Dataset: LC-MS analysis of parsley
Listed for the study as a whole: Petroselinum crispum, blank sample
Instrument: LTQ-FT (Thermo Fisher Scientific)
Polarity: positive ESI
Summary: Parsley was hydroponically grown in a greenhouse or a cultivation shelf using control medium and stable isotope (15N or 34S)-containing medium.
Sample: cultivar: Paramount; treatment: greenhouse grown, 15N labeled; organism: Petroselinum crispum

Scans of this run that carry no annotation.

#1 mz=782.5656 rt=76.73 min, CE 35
255.181 10
271.200 63
283.302 14
321.329 22
395.311 11
403.366 47
467.513 10
502.346 11
519.153 32
521.513 17
525.318 10
565.352 21
579.324 13
597.168 9
601.599 20
603.212 9
607.260 12
620.345 20
651.164 100
653.155 10
654.872 11
664.615 18
701.729 29
719.339 17
720.480 10
747.324 12
751.550 14
765.532 26

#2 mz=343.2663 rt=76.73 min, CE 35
307.270 4
325.203 100

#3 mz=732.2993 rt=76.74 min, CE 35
245.067 27
279.119 26
303.074 29
306.201 56
337.221 19
346.999 57
420.135 27
423.189 25
443.236 57
485.395 74
486.419 21
491.965 39
496.491 57
513.865 34
520.016 39
528.004 50
531.529 50
562.693 25
571.342 40
585.053 25
590.476 27
620.521 88
624.180 41
670.706 26
695.591 48
713.165 40
713.797 100
714.491 51

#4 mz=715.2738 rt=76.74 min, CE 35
249.060 18
269.218 13
315.118 12
317.066 12
357.717 21
379.804 11
438.100 26
441.357 13
457.096 24
462.972 100
466.334 19
469.196 24
513.311 37
562.285 17
569.326 35
573.753 15
586.358 24
596.308 36
633.359 14
634.067 18
638.529 22
655.347 30
679.894 27
680.597 26
697.267 20
697.914 70
698.692 73
699.375 18

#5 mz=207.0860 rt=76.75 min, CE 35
88.983 18
108.907 7
123.114 2
133.087 37
135.033 3
138.931 2
145.038 20
146.991 2
149.137 8
151.042 83
161.114 15
163.051 100
164.135 2
165.050 20
175.051 7
176.042 16
177.045 13
179.053 30
186.138 3
189.001 55
191.216 14
192.157 5
193.004 4

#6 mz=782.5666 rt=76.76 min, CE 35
271.042 31
310.283 20
339.788 15
395.167 16
421.027 20
454.859 20
494.852 13
503.348 62
518.409 40
519.182 45
521.235 20
522.851 17
561.201 38
584.960 25
593.043 25
615.463 34
620.421 36
621.533 33
633.414 25
651.197 100
653.419 25
667.343 26
723.584 30
733.347 23
747.328 19
753.170 39
755.927 14
765.262 36

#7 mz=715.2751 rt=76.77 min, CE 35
251.173 66
267.190 30
293.294 58
317.369 33
326.309 85
370.662 29
382.255 37
398.484 29
415.422 34
461.378 37
463.102 100
471.383 43
473.281 47
485.318 40
512.081 54
551.985 36
582.337 29
586.209 46
587.502 31
589.113 30
607.973 54
612.781 60
613.658 44
634.843 55
650.039 37
670.305 78
672.580 34
698.363 54

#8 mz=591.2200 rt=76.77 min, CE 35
172.937 8
174.997 5
189.239 13
203.184 19
204.967 18
207.217 4
235.218 6
247.169 100
267.037 4
325.315 11
327.103 58
335.176 4
345.400 6
391.446 6
401.238 6
448.704 5
479.171 5
487.366 5
503.076 4
528.381 9
531.044 8
533.544 7
547.106 5
554.484 4
555.233 9
559.466 4
573.136 19
573.804 4

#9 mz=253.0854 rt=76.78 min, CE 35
102.965 4
109.057 5
118.976 5
128.919 12
129.996 7
151.077 100
151.964 72
152.954 4
156.113 4
166.139 6
167.096 5
176.073 7
180.232 7
186.022 4
194.152 4
195.066 4
196.171 4
198.177 5
201.170 4
205.168 5
207.962 19
218.043 5
223.978 9
226.275 21
236.163 40
237.188 11
237.939 7
239.001 33

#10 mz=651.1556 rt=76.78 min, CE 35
271.051 100
272.050 98
313.294 3
353.184 2
432.494 2
434.183 4
476.192 5
519.363 27
520.228 73
536.225 2
566.128 6
576.812 3
593.447 2
606.117 4
608.344 2
633.335 7
634.367 3
635.314 3

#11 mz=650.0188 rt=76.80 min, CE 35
253.302 27
271.192 100
272.317 32
276.296 16
301.288 24
399.401 17
403.124 15
418.726 16
421.267 25
427.470 49
437.187 20
443.361 18
445.409 20
473.239 16
475.025 16
477.365 22
494.767 23
501.371 19
517.322 37
519.093 34
531.179 23
575.466 36
603.474 28
604.162 33
605.809 17
615.020 22
631.418 60
632.414 74

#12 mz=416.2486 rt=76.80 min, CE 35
141.009 5
149.068 4
160.917 10
173.911 3
186.068 6
198.013 3
209.797 5
214.026 5
218.029 5
249.180 5
271.117 5
299.268 5
310.066 6
329.269 6
333.155 9
340.421 6
356.860 4
368.975 5
372.359 7
376.944 5
382.386 43
383.090 100
387.255 5
390.363 10
395.249 7
398.899 4
400.122 25
401.151 16
